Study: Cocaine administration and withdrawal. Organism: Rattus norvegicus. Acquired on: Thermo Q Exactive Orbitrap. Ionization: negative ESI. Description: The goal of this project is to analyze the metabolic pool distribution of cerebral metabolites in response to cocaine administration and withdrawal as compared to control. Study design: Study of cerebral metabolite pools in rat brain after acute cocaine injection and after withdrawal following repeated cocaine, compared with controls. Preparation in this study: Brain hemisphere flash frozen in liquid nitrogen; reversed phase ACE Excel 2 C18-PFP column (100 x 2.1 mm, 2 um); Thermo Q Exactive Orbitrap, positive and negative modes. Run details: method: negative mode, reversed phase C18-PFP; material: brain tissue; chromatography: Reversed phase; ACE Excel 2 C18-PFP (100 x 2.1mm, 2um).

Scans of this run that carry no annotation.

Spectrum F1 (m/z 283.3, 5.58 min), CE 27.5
239.4 ... 2
242.3 ... 2
254.4 ... 2
265.2 ... 69
266.5 ... 14
283.3 ... 100

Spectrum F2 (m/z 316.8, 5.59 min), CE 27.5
285.0 ... 4
288.5 ... 3
296.6 ... 11
297.5 ... 100
298.6 ... 7

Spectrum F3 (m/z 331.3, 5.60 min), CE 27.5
313.2 ... 100
314.3 ... 17
331.3 ... 3

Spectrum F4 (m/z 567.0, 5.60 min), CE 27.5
281.3 ... 96
283.4 ... 53
293.6 ... 16
299.4 ... 61
313.2 ... 70
327.6 ... 22
440.3 ... 20
473.5 ... 14
477.3 ... 100
477.9 ... 18
489.6 ... 18
491.7 ... 18
493.5 ... 48
521.4 ... 70
523.5 ... 58
524.9 ... 75
535.4 ... 16
536.4 ... 26
537.5 ... 22
538.1 ... 28
545.6 ... 18
547.4 ... 16
548.6 ... 39
549.6 ... 99
550.5 ... 40
551.4 ... 34
565.3 ... 19
566.6 ... 43

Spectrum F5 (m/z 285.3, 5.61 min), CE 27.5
266.3 ... 100
267.8 ... 20
282.4 ... 4
285.3 ... 13

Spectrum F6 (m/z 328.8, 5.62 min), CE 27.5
283.3 ... 4
285.3 ... 4
296.8 ... 3
309.3 ... 12
310.3 ... 8
311.2 ... 100
313.3 ... 9

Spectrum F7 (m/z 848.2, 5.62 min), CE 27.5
447.3 ... 4
699.8 ... 14
700.7 ... 57
701.7 ... 31
711.4 ... 4
712.5 ... 2
725.6 ... 4
726.8 ... 13
727.5 ... 100
728.6 ... 17
770.9 ... 12
771.6 ... 14
772.7 ... 3
785.9 ... 10
786.6 ... 46
797.6 ... 12
798.5 ... 11

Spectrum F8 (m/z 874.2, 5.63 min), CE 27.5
711.6 ... 3
712.8 ... 3
726.6 ... 100
727.6 ... 3
737.5 ... 6
738.5 ... 5
741.7 ... 54
742.7 ... 28
752.7 ... 14
753.5 ... 9
796.0 ... 3
796.6 ... 10
797.6 ... 9
810.4 ... 2
811.7 ... 7
812.6 ... 5

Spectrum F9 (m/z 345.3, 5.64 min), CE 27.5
313.2 ... 100
314.3 ... 21
327.3 ... 3
331.3 ... 6

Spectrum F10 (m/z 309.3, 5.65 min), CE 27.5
156.1 ... 6
181.1 ... 2
195.0 ... 4
210.0 ... 3
222.5 ... 4
235.2 ... 10
257.3 ... 3
264.5 ... 4
276.1 ... 5
281.6 ... 9
291.1 ... 100
292.2 ... 36
309.3 ... 30

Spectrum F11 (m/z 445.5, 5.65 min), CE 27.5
191.0 ... 11
295.3 ... 4
313.2 ... 100
314.2 ... 21
331.3 ... 3
415.3 ... 33
416.4 ... 11
427.4 ... 12
428.4 ... 5

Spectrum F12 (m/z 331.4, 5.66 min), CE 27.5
313.4 ... 100
314.3 ... 14
331.2 ... 4

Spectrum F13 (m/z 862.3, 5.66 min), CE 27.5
698.6 ... 5
699.7 ... 18
700.6 ... 80
712.7 ... 18
713.5 ... 57
714.5 ... 57
726.7 ... 13
727.7 ... 16
728.7 ... 8
729.7 ... 7
738.9 ... 8
739.7 ... 100
740.6 ... 54
741.6 ... 14
771.6 ... 6
783.4 ... 12
784.6 ... 7
785.7 ... 11
786.7 ... 7
798.5 ... 69
799.7 ... 46
800.7 ... 55
801.5 ... 14
810.7 ... 5
824.7 ... 25
825.6 ... 9
826.7 ... 10
860.6 ... 5

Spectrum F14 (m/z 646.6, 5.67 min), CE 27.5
237.3 ... 7
261.3 ... 11
262.4 ... 6
263.3 ... 17
347.4 ... 14
348.4 ... 6
363.7 ... 5
364.4 ... 31
365.5 ... 65
366.4 ... 25
367.4 ... 11
390.4 ... 100
391.4 ... 48
392.4 ... 19
393.5 ... 5
406.4 ... 21
407.4 ... 9
597.8 ... 9
598.8 ... 15
599.6 ... 4
613.7 ... 18
614.7 ... 31
615.7 ... 50
616.6 ... 83
617.7 ... 25
627.5 ... 57
628.6 ... 32
629.7 ... 12

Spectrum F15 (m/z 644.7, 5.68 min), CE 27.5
235.2 ... 6
261.2 ... 19
262.3 ... 3
263.3 ... 3
347.4 ... 11
348.5 ... 3
362.4 ... 3
363.4 ... 7
364.4 ... 29
365.4 ... 58
366.4 ... 11
388.5 ... 12
390.4 ... 100
391.5 ... 28
406.5 ... 19
407.5 ... 4
596.7 ... 15
597.7 ... 5
612.6 ... 35
613.7 ... 15
614.6 ... 86
615.7 ... 33
626.9 ... 8
627.7 ... 59

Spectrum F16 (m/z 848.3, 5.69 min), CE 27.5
447.3 ... 4
698.4 ... 2
699.8 ... 13
700.6 ... 47
701.4 ... 24
711.5 ... 5
712.5 ... 4
725.5 ... 2
727.4 ... 100
728.4 ... 13
771.4 ... 23
784.7 ... 3
785.9 ... 7
786.6 ... 39
797.6 ... 10
798.6 ... 8

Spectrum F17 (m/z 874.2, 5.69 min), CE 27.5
712.7 ... 5
725.9 ... 14
726.6 ... 100
727.4 ... 3
737.5 ... 4
738.6 ... 4
741.7 ... 62
742.8 ... 34
752.7 ... 17
753.7 ... 8
795.8 ... 3
796.6 ... 10
797.6 ... 8
810.3 ... 3
811.7 ... 7
812.7 ... 4

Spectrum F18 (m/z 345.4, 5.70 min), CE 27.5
313.3 ... 100
314.3 ... 16
331.3 ... 4

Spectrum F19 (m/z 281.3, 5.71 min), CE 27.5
83.1 ... 2
135.0 ... 2
148.9 ... 2
183.2 ... 2
189.9 ... 4
195.3 ... 2
206.1 ... 3
207.2 ... 3
219.2 ... 2
222.3 ... 3
225.4 ... 2
245.5 ... 3
248.2 ... 3
249.5 ... 2
251.2 ... 5
252.3 ... 3
253.1 ... 10
263.1 ... 100
264.1 ... 43
267.2 ... 3
281.3 ... 43

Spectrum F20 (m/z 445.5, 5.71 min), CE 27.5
191.1 ... 9
295.3 ... 5
313.3 ... 100
314.3 ... 19
331.2 ... 3
415.4 ... 34
416.4 ... 11
427.4 ... 13
428.4 ... 5

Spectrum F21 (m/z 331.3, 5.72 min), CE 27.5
313.4 ... 100
314.3 ... 15
331.3 ... 3

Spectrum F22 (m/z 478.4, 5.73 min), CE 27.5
196.0 ... 2
281.3 ... 100
282.4 ... 10

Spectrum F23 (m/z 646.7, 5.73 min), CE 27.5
237.2 ... 7
261.2 ... 11
262.2 ... 5
263.2 ... 18
347.3 ... 12
348.4 ... 5
349.6 ... 5
364.5 ... 32
365.4 ... 67
366.4 ... 26
367.4 ... 10
390.4 ... 100
391.4 ... 43
392.3 ... 17
393.4 ... 5
406.4 ... 22
407.4 ... 9
597.6 ... 4
598.7 ... 20
599.7 ... 7
613.7 ... 14
614.6 ... 34
615.7 ... 46
616.7 ... 82
617.7 ... 33
627.6 ... 52
628.6 ... 26
629.7 ... 13

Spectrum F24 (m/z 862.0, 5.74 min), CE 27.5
420.6 ... 3
698.6 ... 8
699.6 ... 27
700.7 ... 13
711.8 ... 6
713.0 ... 13
713.7 ... 57
714.7 ... 13
725.5 ... 7
728.8 ... 4
729.8 ... 2
738.4 ... 5
739.5 ... 100
740.5 ... 31
770.6 ... 5
771.4 ... 3
783.5 ... 14
784.5 ... 10
797.6 ... 7
798.6 ... 82
799.7 ... 22
800.6 ... 58
801.7 ... 10
808.6 ... 4
810.6 ... 4
824.6 ... 19
825.6 ... 8
844.5 ... 4

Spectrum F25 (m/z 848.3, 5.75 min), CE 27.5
447.2 ... 4
698.8 ... 4
699.6 ... 12
700.6 ... 49
701.6 ... 30
725.6 ... 4
726.8 ... 16
727.5 ... 100
728.6 ... 16
770.9 ... 7
771.6 ... 16
772.6 ... 3
785.8 ... 7
786.5 ... 51
797.6 ... 6
798.6 ... 8

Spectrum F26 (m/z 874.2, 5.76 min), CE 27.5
712.7 ... 4
725.9 ... 14
726.7 ... 100
727.7 ... 3
737.6 ... 5
738.7 ... 3
741.7 ... 53
742.8 ... 28
751.7 ... 3
752.7 ... 17
753.6 ... 11
796.5 ... 13
797.5 ... 9
810.6 ... 3
811.7 ... 8
812.7 ... 4

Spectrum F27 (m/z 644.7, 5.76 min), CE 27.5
235.3 ... 7
261.2 ... 21
262.3 ... 3
263.4 ... 2
266.3 ... 2
347.4 ... 12
348.5 ... 2
362.4 ... 3
363.5 ... 7
364.4 ... 32
365.4 ... 51
366.5 ... 12
388.4 ... 13
390.4 ... 100
391.5 ... 23
404.5 ... 2
406.4 ... 21
407.5 ... 4
596.8 ... 12
597.8 ... 7
612.6 ... 34
613.7 ... 11
614.7 ... 91
615.7 ... 34
626.8 ... 13
627.7 ... 45

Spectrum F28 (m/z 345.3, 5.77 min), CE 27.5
313.3 ... 100
314.2 ... 13
331.2 ... 3

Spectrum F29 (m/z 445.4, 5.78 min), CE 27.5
191.1 ... 10
295.3 ... 5
313.2 ... 100
314.3 ... 23
331.4 ... 4
415.4 ... 34
416.4 ... 11
427.3 ... 13
428.3 ... 4

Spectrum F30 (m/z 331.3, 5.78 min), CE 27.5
313.3 ... 100
314.3 ... 23
331.3 ... 6
